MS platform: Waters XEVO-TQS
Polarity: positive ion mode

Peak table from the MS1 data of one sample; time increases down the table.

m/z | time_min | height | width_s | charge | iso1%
157.214 | 0.69 | 1.5e7 | 3 | - | -
157.087 | 0.69 | 1.5e7 | 4 | - | -
156.897 | 0.69 | 1.5e7 | 7 | - | -
156.834 | 0.69 | 1.4e7 | 7 | - | -
173.217 | 0.69 | 1.4e7 | 5 | - | -
157.150 | 0.69 | 1.4e7 | 5 | - | -
157.024 | 0.69 | 1.3e7 | 7 | - | -
194.849 | 0.69 | 1.3e7 | 5 | - | -
194.912 | 0.69 | 1.3e7 | 3 | - | -
156.518 | 0.69 | 1.2e7 | 5 | - | -
144.753 | 0.69 | 1.2e7 | 10 | - | -
195.165 | 0.69 | 1.2e7 | 5 | - | -
157.277 | 0.69 | 1.2e7 | 5 | - | -
195.102 | 0.69 | 1.2e7 | 4 | - | -
144.879 | 0.69 | 1.1e7 | 4 | - | -
138.174 | 0.69 | 1.1e7 | 25 | - | -
173.280 | 0.69 | 1.1e7 | 7 | - | -
145.006 | 0.69 | 1.0e7 | 5 | - | -
145.132 | 0.69 | 1.0e7 | 5 | - | -
144.943 | 0.69 | 1.0e7 | 4 | - | -
144.626 | 0.69 | 1.0e7 | 10 | - | -
157.909 | 0.69 | 9.7e6 | 4 | - | -
156.644 | 0.69 | 9.5e6 | 10 | - | -
187.069 | 0.69 | 9.5e6 | 7 | - | -
144.500 | 0.69 | 9.4e6 | 4 | - | -
144.563 | 0.69 | 9.0e6 | 9 | - | -
145.069 | 0.69 | 8.9e6 | 7 | - | -
144.690 | 0.69 | 8.7e6 | 8 | - | -
172.394 | 0.69 | 8.7e6 | 13 | - | -
156.455 | 0.69 | 8.4e6 | 4 | - | -
172.331 | 0.69 | 7.8e6 | 11 | - | -
157.340 | 0.69 | 7.6e6 | 4 | - | -
186.942 | 0.69 | 7.5e6 | 9 | - | -
131.596 | 0.69 | 7.4e6 | 4 | - | -
186.816 | 0.69 | 7.4e6 | 5 | - | -
174.735 | 0.69 | 7.2e6 | 8 | - | -
194.596 | 0.69 | 7.1e6 | 5 | - | -
174.861 | 0.69 | 7.0e6 | 5 | - | -
175.114 | 0.69 | 7.0e6 | 8 | - | -
186.753 | 0.69 | 6.9e6 | 5 | - | -
